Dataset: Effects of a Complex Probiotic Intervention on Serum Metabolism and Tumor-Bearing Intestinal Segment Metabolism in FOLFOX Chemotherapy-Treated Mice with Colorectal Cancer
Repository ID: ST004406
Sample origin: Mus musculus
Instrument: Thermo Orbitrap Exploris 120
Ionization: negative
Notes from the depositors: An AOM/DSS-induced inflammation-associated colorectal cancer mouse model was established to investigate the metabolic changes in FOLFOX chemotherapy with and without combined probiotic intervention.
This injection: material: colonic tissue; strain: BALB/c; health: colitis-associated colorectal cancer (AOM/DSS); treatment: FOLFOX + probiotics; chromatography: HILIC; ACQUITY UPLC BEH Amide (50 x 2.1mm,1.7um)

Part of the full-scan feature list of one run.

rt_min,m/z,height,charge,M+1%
2.52,491.089,1.7e5,-,-
2.52,112.040,1.5e5,-,-
2.52,240.046,1.5e5,-,-
2.52,237.007,1.5e5,-,-
2.52,236.104,1.4e5,-,-
2.52,231.082,1.4e5,-,-
2.52,256.093,1.3e5,-,-
2.52,242.175,1.2e5,-,-
2.52,429.061,1.1e5,-,-
2.52,259.012,1.1e5,-,-
2.52,371.050,1.1e5,-,-
2.52,374.085,1.1e5,-,-
2.53,272.098,1.1e6,1,19
2.53,288.075,9.9e5,-,-
2.53,285.084,8.1e5,-,-
2.53,280.235,7.7e5,-,-
2.53,221.092,7.6e5,-,-
2.53,228.063,7.4e5,-,-
2.53,283.163,6.7e5,-,-
2.53,237.972,6.1e5,-,-
2.53,226.082,6.0e5,-,-
2.53,299.137,5.3e5,-,-
2.53,266.041,5.2e5,-,-
2.53,301.058,4.9e5,-,-
2.53,288.059,4.6e5,-,-
2.53,343.171,4.3e5,-,-
2.53,318.112,4.0e5,-,-
2.53,289.078,3.7e5,-,-
2.53,131.084,3.6e5,-,-
2.53,167.020,3.5e5,-,-
2.53,123.902,3.4e5,-,-
2.53,227.067,3.1e5,-,-
2.53,359.148,3.1e5,-,-
2.53,304.033,2.8e5,-,-
2.53,210.016,2.7e5,-,-
2.53,215.108,2.6e5,-,-
2.53,234.998,2.4e5,-,-
2.53,286.182,2.4e5,-,-
2.53,175.097,2.3e5,-,-
2.53,291.094,2.2e5,-,-
2.53,379.066,2.1e5,-,-
2.53,302.156,1.9e5,-,-
2.53,596.524,1.8e5,-,-
2.53,241.038,1.8e5,-,-
2.53,158.048,1.7e5,-,-
2.53,294.039,1.5e5,-,-
2.53,401.202,1.4e5,-,-
2.53,361.070,1.4e5,-,-
2.53,138.987,1.3e5,-,-
2.53,270.057,1.2e5,-,-
2.53,627.530,1.2e5,-,-
2.53,225.064,1.2e5,-,-
2.53,94.980,1.2e5,-,-
2.54,372.105,7.7e5,-,-
2.54,207.077,3.5e5,-,-
2.54,190.050,2.5e5,-,-
2.54,308.054,2.1e5,-,-
2.54,219.080,2.1e5,-,-
2.54,275.117,2.0e5,-,-
2.54,302.053,2.0e5,-,-
2.54,82.954,1.3e5,-,-
2.54,294.092,1.2e5,-,-
2.55,282.251,1.1e6,-,-
2.55,254.079,9.5e5,-,-
2.55,318.027,8.7e5,-,-
2.55,321.079,7.5e5,-,-
2.55,244.099,6.4e5,-,-
2.55,319.054,5.9e5,-,-
2.55,284.266,5.5e5,-,-
2.55,316.079,5.3e5,-,-
2.55,385.070,4.7e5,-,-
2.55,219.100,3.6e5,-,-
2.55,364.122,3.2e5,-,-
2.55,256.076,3.1e5,-,-
2.55,146.082,2.9e5,-,-
2.55,354.101,2.4e5,-,-
2.55,370.077,2.2e5,-,-
2.55,276.063,1.7e5,-,-
2.55,280.103,1.6e5,-,-
2.55,307.095,1.2e5,-,-
2.55,199.058,1.1e5,-,-
2.56,439.192,1.3e6,-,-
2.56,300.105,1.2e6,1,13
2.56,392.118,1.0e6,1,15
2.56,445.198,8.9e5,-,-
2.56,410.129,8.1e5,1,16
2.56,376.091,2.2e5,-,-
2.56,300.093,2.1e5,-,-
2.56,227.201,1.8e5,-,-
2.58,278.114,6.1e5,-,-
2.58,285.093,5.2e5,-,-
2.58,428.176,4.6e5,-,-
2.58,346.161,2.7e5,-,-
2.58,409.143,2.2e5,-,-
2.58,481.202,1.7e5,-,-
2.58,306.130,1.5e5,-,-
2.58,158.988,1.4e5,-,-
2.59,385.160,1.1e6,1,19
2.59,398.165,3.8e5,-,-
2.59,275.033,3.8e5,1,13
2.59,102.056,1.8e5,-,-
2.59,410.146,1.5e5,-,-
2.59,356.097,1.4e5,-,-
2.59,247.165,1.4e5,-,-
2.59,172.957,1.3e5,-,-
2.60,344.134,1.1e6,-,-
2.60,342.118,2.4e5,-,-
2.60,235.075,2.1e5,-,-
2.60,366.202,1.4e5,-,-
2.61,155.020,1.3e6,1,5
2.61,351.176,8.8e5,-,-
2.61,119.034,8.4e5,-,-
2.61,253.216,8.0e5,-,-
2.61,208.118,7.3e5,-,-
2.61,327.191,6.8e5,-,-
2.61,225.108,6.5e5,-,-
2.61,244.082,4.4e5,-,-
2.61,330.166,4.1e5,-,-
2.61,239.076,3.5e5,-,-
2.61,113.024,2.7e5,-,-
2.61,548.374,2.6e5,-,-
2.61,296.225,2.5e5,-,-
2.61,353.192,2.1e5,-,-
2.61,264.144,1.7e5,-,-
2.61,131.034,1.6e5,-,-
2.61,299.098,1.4e5,-,-
2.61,143.034,1.4e5,-,-
2.61,198.089,1.4e5,-,-
2.61,163.024,1.2e5,-,-
2.62,296.181,1.2e6,1,10
2.62,278.087,9.3e5,1,13
2.62,209.066,6.2e5,-,-
2.62,227.139,5.5e5,-,-
2.62,398.264,4.6e5,-,-
2.62,260.077,3.7e5,-,-
2.62,308.134,3.6e5,-,-
2.62,262.092,3.4e5,-,-
2.62,215.064,2.4e5,-,-
2.62,321.129,2.4e5,-,-
2.62,393.186,2.3e5,-,-
2.62,340.160,2.2e5,-,-
2.62,308.115,2.1e5,-,-
2.62,322.113,2.0e5,-,-
2.62,180.087,1.9e5,-,-
2.62,226.074,1.8e5,-,-
2.62,221.066,1.6e5,-,-
2.62,268.121,1.4e5,-,-
2.62,159.029,1.3e5,-,-
2.62,173.048,1.3e5,-,-
2.62,251.124,1.3e5,-,-
2.62,367.170,1.2e5,-,-
2.62,146.045,1.2e5,-,-
2.62,258.145,1.2e5,-,-
2.62,231.098,1.1e5,-,-
2.63,144.030,1.0e6,1,6
2.63,154.036,9.8e5,1,5
2.63,126.019,7.0e5,-,-
2.63,323.117,4.1e5,-,-
2.63,283.163,3.7e5,-,-
2.63,236.077,3.7e5,-,-
2.63,183.028,3.7e5,-,-
2.63,96.020,3.3e5,-,-
2.63,367.104,3.2e5,1,16
2.63,185.056,2.3e5,-,-
2.63,299.136,2.2e5,-,-
2.63,131.084,2.0e5,-,-
2.63,343.171,2.0e5,-,-
2.63,359.148,1.7e5,-,-
2.63,306.251,1.4e5,-,-
2.63,213.093,1.3e5,-,-
2.63,611.370,1.2e5,-,-
2.63,335.107,1.2e5,-,-
2.63,82.029,1.1e5,-,-
2.64,116.035,1.1e6,-,-
2.64,468.169,9.7e5,1,18
2.64,103.003,6.9e5,-,-
2.64,348.126,5.6e5,-,-
2.64,252.062,4.7e5,-,-
2.64,138.042,2.9e5,-,-
2.64,467.185,2.1e5,-,-
2.64,415.305,1.4e5,1,30
2.64,401.155,1.4e5,-,-
2.64,634.264,1.3e5,-,-
2.64,365.088,1.3e5,-,-
2.64,403.025,1.3e5,-,-
2.65,264.034,3.1e5,-,-
2.65,397.114,1.9e5,-,-
2.65,370.077,1.7e5,-,-
2.65,272.124,1.4e5,-,-
2.65,387.051,1.3e5,-,-
2.66,228.083,6.7e5,-,-
2.66,226.057,3.9e5,-,-
2.66,305.017,2.8e5,-,-
2.66,142.050,2.0e5,-,-
2.66,301.130,1.8e5,-,-
2.66,340.020,1.8e5,-,-
2.66,282.983,1.7e5,-,-
2.66,245.042,1.1e5,-,-
2.68,283.077,8.7e5,1,9
2.68,187.108,6.3e5,-,-
2.68,267.009,4.0e5,-,-
2.68,156.052,2.4e5,-,-
2.68,223.019,1.5e5,-,-
2.68,272.053,1.4e5,-,-
2.68,253.092,1.3e5,-,-
2.69,219.977,7.2e5,-,-
2.70,299.072,1.3e6,1,9
2.70,130.051,9.3e5,-,-
2.71,272.061,1.1e6,-,-
2.71,181.071,1.1e6,1,6
2.71,219.048,3.5e5,-,-
2.71,259.069,1.8e5,-,-
2.71,217.047,1.5e5,-,-
2.72,236.004,1.4e6,1,7
2.72,306.032,1.4e6,1,11
2.72,233.021,8.7e5,-,-
2.72,244.043,8.1e5,-,-
2.72,226.996,7.0e5,1,6
2.72,253.030,6.0e5,-,-
2.72,246.020,5.3e5,-,-
2.72,388.034,4.9e5,1,13
2.72,319.076,4.0e5,-,-
2.72,379.084,3.6e5,-,-
2.72,599.498,3.5e5,1,38
2.72,293.029,3.1e5,1,19
2.72,314.064,3.1e5,-,-
2.72,162.939,2.7e5,-,-
2.72,330.122,2.6e5,-,-
2.72,309.006,2.5e5,-,-
2.72,395.062,2.2e5,-,-
2.72,258.054,2.1e5,-,-
2.72,335.049,2.1e5,-,-
2.72,477.063,1.9e5,-,-
2.72,100.040,1.7e5,-,-
2.72,311.163,1.7e5,-,-
2.72,188.035,1.6e5,-,-
2.72,248.994,1.5e5,-,-
2.72,461.086,1.5e5,-,-
2.72,312.049,1.5e5,-,-
2.72,340.070,1.4e5,-,-
2.72,261.108,1.3e5,-,-
2.72,276.065,1.2e5,-,-
2.72,360.070,1.2e5,-,-
2.72,486.010,1.1e5,-,-
2.72,321.050,1.1e5,-,-
2.73,328.106,6.3e5,-,-
2.73,372.057,5.1e5,1,20
2.73,215.032,3.3e5,-,-
2.73,343.099,2.4e5,-,-
2.73,443.114,2.1e5,-,-
2.73,470.036,1.7e5,-,-
2.73,391.008,1.7e5,-,-
2.73,404.008,1.7e5,-,-
2.73,251.078,1.5e5,-,-
2.73,375.031,1.4e5,-,-
2.73,371.050,1.4e5,-,-
2.73,448.043,1.4e5,-,-
2.73,275.053,1.3e5,-,-
2.73,454.060,1.3e5,-,-
2.73,336.061,1.3e5,-,-
2.73,284.061,1.1e5,-,-
2.73,255.046,1.1e5,-,-
2.74,244.066,7.4e5,1,7
2.74,211.001,6.0e5,-,-
2.74,258.145,3.5e5,-,-
2.74,357.107,2.1e5,-,-
2.74,116.928,1.8e5,-,-
2.76,187.108,7.3e5,-,-
2.76,283.028,6.2e5,-,-
2.76,299.005,5.1e5,-,-
2.76,359.013,3.8e5,1,24
2.76,203.999,3.2e5,1,15
2.76,309.111,3.0e5,-,-
2.76,173.092,3.0e5,-,-
2.76,234.975,2.7e5,-,-
2.76,235.973,2.6e5,-,-
2.76,174.992,2.2e5,-,-
2.76,381.006,2.1e5,-,-
2.76,343.036,2.1e5,1,30
2.76,222.951,2.0e5,-,-
2.76,267.098,1.9e5,-,-
2.76,365.130,1.7e5,-,-
2.76,374.991,1.6e5,-,-
2.76,307.263,1.6e5,-,-
2.76,365.030,1.5e5,-,-
2.76,286.002,1.4e5,-,-
2.76,236.991,1.4e5,-,-
2.76,220.995,1.3e5,-,-
2.76,396.981,1.3e5,-,-
2.76,124.983,1.3e5,-,-
2.76,206.974,1.1e5,-,-
2.77,167.020,4.1e5,-,-
2.77,308.054,3.1e5,-,-
2.78,266.018,1.1e6,1,15
2.78,203.103,4.4e5,-,-
2.78,137.035,4.4e5,-,-
2.78,272.999,4.2e5,-,-
2.78,209.948,3.9e5,-,-
2.78,351.096,2.2e5,1,25
2.78,160.061,2.1e5,-,-
2.79,403.101,7.3e5,1,14
2.79,433.068,4.1e5,1,14
2.79,602.148,1.2e5,-,-
2.80,79.957,1.1e6,-,-
2.80,304.235,7.2e5,-,-
2.80,306.085,5.6e5,-,-
2.80,1072.603,3.8e5,2,65
2.80,1010.096,3.7e5,2,61
2.80,1080.590,2.9e5,1,88
2.80,1019.081,2.6e5,-,-
2.80,1197.617,2.4e5,-,-
2.80,88.004,2.4e5,-,-
2.80,326.995,2.4e5,-,-
2.80,1074.601,2.4e5,-,-
2.80,1081.090,1.7e5,2,146
2.80,367.091,1.6e5,-,-
2.80,298.023,1.6e5,-,-
2.80,134.894,1.5e5,-,-
2.80,398.079,1.5e5,-,-
2.80,823.574,1.4e5,-,-
2.80,199.072,1.3e5,-,-
2.80,905.593,1.3e5,1,65
2.80,1145.097,1.2e5,-,-
2.81,999.607,1.3e6,1,80
2.81,1062.114,1.2e6,2,174
2.81,1124.621,1.1e6,2,207
2.81,1186.627,1.1e6,-,-
2.81,812.086,9.6e5,2,154
2.81,125.006,9.0e5,-,-
2.81,374.035,7.6e5,-,-
2.81,1187.128,7.4e5,2,198
2.81,338.011,5.7e5,-,-
2.81,125.004,4.6e5,-,-
2.81,316.033,3.6e5,-,-
2.81,83.231,3.2e5,-,-
2.81,97.122,3.0e5,-,-
2.81,1128.115,2.4e5,-,-
2.81,503.041,2.1e5,-,-
2.81,628.056,2.1e5,-,-
2.81,211.039,1.7e5,-,-
2.81,111.013,1.7e5,-,-
2.81,206.030,1.4e5,-,-
2.81,1018.583,1.2e5,-,-
2.81,301.216,1.1e5,-,-
2.82,1135.110,4.2e5,1,91
2.82,885.082,3.8e5,-,-
2.82,886.080,3.6e5,-,-
2.82,955.576,2.6e5,1,89
2.82,1018.082,2.4e5,-,-
2.82,1135.611,2.3e5,2,163
2.82,1143.096,2.2e5,2,102
2.82,227.128,2.0e5,-,-
2.82,1198.118,1.7e5,2,205
2.82,158.045,1.7e5,-,-
2.82,1019.582,1.3e5,-,-
2.83,181.028,8.3e5,-,-
2.83,947.588,5.3e5,1,74
2.83,331.263,2.9e5,1,26
2.83,893.069,2.8e5,1,60
2.83,166.029,2.5e5,-,-
2.83,205.064,2.3e5,-,-
2.83,948.090,2.2e5,2,173
2.83,885.588,1.9e5,1,89
2.83,291.043,1.6e5,-,-
2.83,957.074,1.5e5,-,-
2.83,1154.082,1.2e5,-,-
2.84,771.057,1.0e6,1,24
2.84,896.071,7.5e5,-,-
2.84,787.031,6.5e5,-,-
2.84,912.045,5.1e5,-,-
2.84,898.069,2.9e5,-,-
2.84,74.024,2.8e5,-,-
2.84,304.069,2.7e5,-,-
2.84,789.028,2.3e5,-,-
2.84,1022.085,2.1e5,-,-
2.84,1039.055,1.5e5,-,-
2.84,966.563,1.4e5,1,83
2.84,1084.592,1.2e5,-,-
2.84,958.573,1.2e5,-,-
2.84,1083.590,1.1e5,-,-
2.86,364.090,1.4e6,1,11
2.86,411.981,1.0e6,1,10
2.86,537.005,1.0e6,1,12
2.86,327.232,9.5e5,1,25
2.86,646.046,9.5e5,1,18
2.86,331.011,7.6e5,1,20
2.86,662.017,6.8e5,1,18
2.86,346.989,6.7e5,-,-
2.86,242.051,5.3e5,-,-
2.86,187.002,3.1e5,-,-
2.86,918.052,2.0e5,-,-
2.86,447.127,1.9e5,-,-
2.86,1059.039,1.4e5,-,-
2.86,1043.064,1.3e5,-,-
2.87,396.004,1.4e6,1,18
2.87,227.960,5.4e5,-,-
2.87,305.248,5.4e5,-,-
2.87,683.996,3.4e5,-,-
2.87,322.113,3.3e5,-,-
2.87,809.011,3.0e5,-,-
